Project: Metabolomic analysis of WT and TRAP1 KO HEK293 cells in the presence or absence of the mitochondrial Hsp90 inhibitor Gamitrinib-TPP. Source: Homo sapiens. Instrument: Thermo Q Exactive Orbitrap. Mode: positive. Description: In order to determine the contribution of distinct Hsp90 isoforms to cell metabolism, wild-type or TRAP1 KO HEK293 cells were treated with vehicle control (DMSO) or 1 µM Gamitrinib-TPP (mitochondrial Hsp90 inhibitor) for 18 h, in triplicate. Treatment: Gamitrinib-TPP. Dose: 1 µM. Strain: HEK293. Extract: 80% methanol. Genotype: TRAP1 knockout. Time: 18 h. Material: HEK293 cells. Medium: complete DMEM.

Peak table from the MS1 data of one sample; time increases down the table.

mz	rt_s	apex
123.100	1011	2.0e4
116.143	1011	1.8e4
70.065	1012	5.0e4
177.126	1012	2.4e4
155.082	1012	2.4e4
175.106	1013	2.9e4
175.127	1014	2.1e5
159.113	1014	3.6e4
151.087	1014	2.6e4
177.119	1014	2.6e4
184.133	1014	1.6e4
426.847	1014	1.5e4
158.092	1016	2.0e5
175.113	1016	1.5e5
317.059	1016	6.4e4
355.086	1016	2.4e4
157.108	1016	2.2e4
339.041	1016	2.1e4
373.055	1016	1.8e4
185.092	1016	1.5e4
395.037	1016	1.5e4
219.083	1017	1.3e5
186.912	1017	1.8e4
356.858	1017	1.4e4
179.090	1018	2.4e4
153.066	1018	1.9e4
295.078	1020	7.6e4
112.087	1020	4.0e4
129.113	1020	2.1e4
259.075	1020	1.7e4
173.104	1021	2.6e4
213.075	1021	2.2e4
114.087	1021	1.6e4
175.129	1022	1.3e5
127.098	1022	8.3e4
175.131	1022	6.5e4
175.133	1022	3.7e4
235.057	1022	1.8e4
130.123	1023	2.8e4
175.101	1023	1.7e4
418.861	1023	1.6e4
220.925	1025	1.9e5
246.922	1025	4.8e4
101.060	1025	1.5e4
109.076	1026	2.3e4
164.107	1026	2.0e4
128.082	1026	2.0e4
115.075	1026	1.7e4
174.088	1027	1.9e4
242.907	1029	4.9e4
133.105	1030	2.1e4
149.023	1030	1.7e4
78.956	1031	1.7e4
159.065	1041	2.1e4
189.135	1042	2.0e5
110.060	1042	3.3e4
382.014	1043	4.0e4
304.066	1044	1.1e5
388.022	1044	8.8e4
486.000	1044	3.3e4
286.056	1044	2.1e4
258.061	1044	1.8e4
403.997	1044	1.8e4
665.128	1046	6.4e4
194.045	1046	3.3e4
687.110	1046	2.7e4
581.974	1046	2.1e4
621.961	1046	1.6e4
507.981	1046	1.5e4
464.018	1047	9.4e4
276.071	1047	3.2e4
410.004	1047	2.6e4
541.996	1047	2.4e4
464.004	1047	2.3e4
555.147	1047	2.1e4
367.134	1047	1.6e4
527.999	1047	1.5e4
360.032	1048	1.8e5
339.103	1048	3.9e4
549.981	1048	2.8e4
212.055	1048	2.2e4
129.127	1048	1.5e4
422.036	1048	1.5e4
406.056	1048	1.4e4
199.169	1059	1.5e4
298.903	1065	4.1e4
114.096	1065	1.5e4
320.218	1072	3.4e4
424.858	1073	3.2e4
338.884	1075	1.9e4
316.866	1077	1.4e4
320.884	1079	1.9e4
164.143	1080	1.7e4
402.875	1083	2.5e4
324.899	1085	2.5e4
380.894	1085	2.1e4
337.934	1085	1.7e4
418.862	1087	1.5e4
367.911	1087	1.5e4
173.165	1091	1.7e4
169.079	1092	2.9e4
456.858	1093	2.6e4
162.112	1100	1.7e4
394.301	1100	1.5e4
405.199	1100	1.5e4
432.888	1102	5.4e4
480.853	1102	1.5e4
287.948	1104	2.0e4
224.951	1106	1.5e4
400.887	1108	4.5e4
339.971	1108	4.2e4
370.982	1108	3.3e4
153.102	1108	1.7e4
136.089	1109	2.9e4
154.086	1109	2.3e4
244.933	1109	2.0e4
334.961	1109	1.9e4
234.077	1110	8.5e4
206.027	1110	2.7e4
558.844	1110	1.5e4
90.091	1112	7.3e4
455.869	1112	1.4e4
140.107	1113	4.3e4
414.876	1113	2.9e4
315.971	1113	2.1e4
331.944	1114	3.6e4
250.051	1114	1.9e4
150.128	1114	1.5e4
114.095	1114	1.4e4
168.102	1114	1.4e4
222.005	1116	3.0e4
228.064	1116	2.9e4
377.925	1116	2.2e4
352.971	1117	3.8e4
160.097	1117	2.5e4
204.923	1117	2.0e4
169.097	1117	1.4e4
247.004	1118	2.4e4
355.944	1118	2.3e4
313.934	1118	2.0e4
121.086	1120	2.4e4
144.928	1121	8.4e4
447.925	1121	1.8e4
224.088	1121	1.5e4
532.847	1124	1.9e4
185.050	1124	1.6e4
375.937	1125	5.7e4
274.994	1125	2.2e4
322.910	1126	1.0e5
346.982	1126	7.2e4
476.852	1126	3.2e4
346.881	1126	2.6e4
316.955	1126	2.6e4
187.037	1126	1.9e4
240.995	1126	1.5e4
203.061	1128	1.1e5
351.937	1128	1.0e5
454.869	1128	8.1e4
298.944	1128	6.4e4
394.932	1128	2.3e4
652.842	1128	2.1e4
157.086	1128	1.6e4
275.978	1129	8.2e4
261.121	1129	4.2e4
246.933	1129	2.7e4
262.982	1129	1.6e4
186.034	1130	2.4e5
198.001	1130	6.9e4
162.034	1130	5.8e4
245.071	1130	3.4e4
146.019	1130	3.4e4
259.190	1130	2.7e4
468.854	1130	2.4e4
103.131	1130	2.1e4
304.899	1130	1.8e4
556.855	1130	1.4e4
180.159	1132	7.0e4
393.298	1132	4.9e4
258.022	1132	4.3e4
278.903	1132	4.2e4
186.995	1132	4.0e4
311.945	1132	2.4e4
407.933	1132	1.7e4
157.122	1132	1.5e4
536.862	1133	2.8e4
276.962	1133	2.0e4
389.977	1133	2.0e4
108.057	1133	1.5e4
347.981	1133	1.4e4
240.011	1134	8.4e4
204.045	1134	7.5e4
222.001	1134	7.0e4
135.102	1134	4.5e4
107.070	1134	1.6e4
216.012	1136	4.7e4
281.968	1136	2.2e4
412.888	1136	1.5e4
193.095	1136	1.5e4
444.894	1136	1.4e4
452.881	1137	1.5e5
104.992	1137	9.4e4
321.913	1137	3.2e4
239.027	1137	2.5e4
427.932	1137	2.4e4
152.128	1137	2.0e4
299.978	1137	1.8e4
234.918	1137	1.7e4
257.933	1138	5.6e4
327.008	1138	4.1e4
418.893	1138	2.5e4
210.957	1138	2.4e4
250.025	1138	2.0e4
106.972	1138	2.0e4
368.906	1138	1.5e4
98.071	1179	2.4e4
181.028	1179	1.5e4
84.081	1179	1.5e4
124.087	1181	8.1e4
181.028	1236	2.5e5
84.081	1236	2.2e5
98.071	1236	2.1e5
136.062	1236	2.0e5
114.073	1236	1.9e5
158.013	1236	1.4e5
107.967	1236	1.4e5
140.002	1236	1.2e5
118.086	1236	1.1e5
101.096	1236	1.0e5
183.062	1236	9.9e4
199.039	1236	8.5e4
142.035	1236	8.4e4
147.076	1236	8.3e4
83.060	1236	7.3e4
225.072	1236	6.7e4
206.028	1236	6.6e4
241.050	1236	6.4e4
81.045	1236	6.0e4
202.056	1236	5.4e4
87.081	1236	5.4e4
129.127	1236	4.9e4
104.071	1236	4.7e4
171.113	1236	4.6e4
199.001	1236	4.5e4
222.055	1236	4.3e4
74.096	1236	4.2e4
218.034	1236	4.1e4
71.086	1236	4.1e4
98.096	1236	4.0e4
200.023	1236	3.8e4
227.926	1236	3.6e4
176.023	1236	3.5e4
166.052	1236	3.5e4
160.046	1236	3.4e4
192.944	1236	3.4e4
146.165	1236	3.3e4
206.078	1236	3.2e4
184.046	1236	2.7e4
90.073	1236	2.5e4
158.922	1236	2.3e4
100.063	1236	2.2e4
112.112	1236	2.0e4
111.092	1236	1.9e4
99.055	1236	1.9e4
168.025	1236	1.8e4
196.004	1236	1.8e4
112.051	1236	1.8e4
200.997	1236	1.7e4
98.975	1236	1.7e4
202.180	1236	1.6e4
164.017	1236	1.5e4
177.007	1236	1.5e4
160.987	1236	1.4e4
142.948	1237	1.8e5
158.154	1237	1.3e5
114.091	1237	1.2e5
212.095	1237	1.1e5
102.055	1237	1.1e5
297.082	1237	9.4e4
223.064	1237	7.2e4
164.930	1237	6.2e4
175.119	1237	5.4e4
145.097	1237	5.4e4
148.060	1237	4.2e4
179.093	1237	3.9e4
178.109	1237	2.8e4
123.079	1237	2.8e4
161.082	1237	2.5e4
262.907	1237	2.3e4
247.094	1237	2.3e4
163.133	1237	2.3e4
137.082	1237	2.2e4
234.077	1237	2.2e4
184.073	1237	2.2e4
140.032	1237	2.1e4
133.061	1237	2.1e4
125.071	1237	2.0e4
298.082	1237	1.9e4
173.006	1237	1.8e4
240.925	1237	1.6e4
128.071	1237	1.6e4
87.092	1237	1.5e4
149.082	1237	1.5e4
118.050	1237	1.5e4
194.118	1237	1.4e4
156.990	1237	1.4e4
85.076	1238	3.1e4
151.024	1238	1.7e4
130.050	1241	1.2e5
114.091	1241	1.1e5
391.284	1241	7.8e4
327.008	1241	7.7e4
329.005	1241	6.5e4
130.159	1241	5.4e4
215.158	1241	4.4e4
156.077	1241	4.2e4
229.228	1241	3.9e4
128.954	1241	2.9e4
147.113	1241	2.3e4
259.190	1241	2.3e4
228.196	1241	2.2e4
186.034	1241	2.2e4
331.002	1241	2.1e4
393.298	1241	1.9e4
149.023	1241	1.6e4
132.077	1241	1.5e4
197.165	1241	1.5e4
132.102	1241	1.5e4
388.342	1254	1.8e5
347.954	1254	1.1e5
269.976	1254	1.0e5
165.051	1254	7.9e4
391.284	1254	5.0e4
142.035	1254	4.6e4
425.931	1254	4.4e4
274.932	1254	4.2e4
158.013	1254	4.0e4
118.086	1254	3.9e4
176.962	1254	3.7e4
130.159	1254	3.6e4
171.113	1254	3.4e4
132.077	1254	2.6e4
349.950	1254	1.6e4
430.886	1254	1.5e4
74.096	1256	5.3e4
104.992	1256	5.1e4
104.071	1256	4.2e4
114.066	1256	2.1e4
123.055	1256	2.0e4
101.071	1256	1.7e4
120.066	1256	1.6e4
111.092	1256	1.6e4
76.039	1256	1.5e4
327.008	1258	3.3e4
107.967	1258	2.3e4
348.953	1258	2.2e4
142.948	1260	1.4e5
158.154	1260	1.2e5
130.050	1260	1.2e5
175.119	1260	6.9e4
130.159	1260	4.1e4
128.954	1260	3.5e4
407.920	1260	3.2e4
184.073	1260	2.9e4
125.071	1260	2.7e4
485.898	1260	1.8e4
329.943	1260	1.8e4
130.086	1260	1.7e4
133.061	1260	1.7e4
128.071	1260	1.5e4
114.091	1262	1.9e5
147.076	1262	1.0e5
148.060	1262	5.7e4
74.096	1262	5.3e4
98.071	1262	4.6e4
104.071	1262	4.5e4
389.346	1262	3.9e4
147.113	1262	3.0e4
183.062	1262	2.2e4
103.087	1262	1.9e4
199.039	1262	1.9e4
120.066	1262	1.7e4
118.050	1262	1.5e4
101.071	1262	1.5e4
129.127	1262	1.4e4
83.060	1267	1.6e4
158.154	1273	1.5e5
503.908	1273	1.7e4
347.954	1274	8.8e4
212.095	1274	7.4e4
269.976	1274	6.7e4
425.931	1274	3.8e4
158.013	1274	2.0e4
222.055	1274	1.6e4
81.045	1276	2.4e5
90.073	1276	1.2e5
165.051	1276	7.6e4
186.034	1276	3.9e4
176.962	1276	2.2e4
173.006	1276	2.2e4
264.090	1277	1.6e5
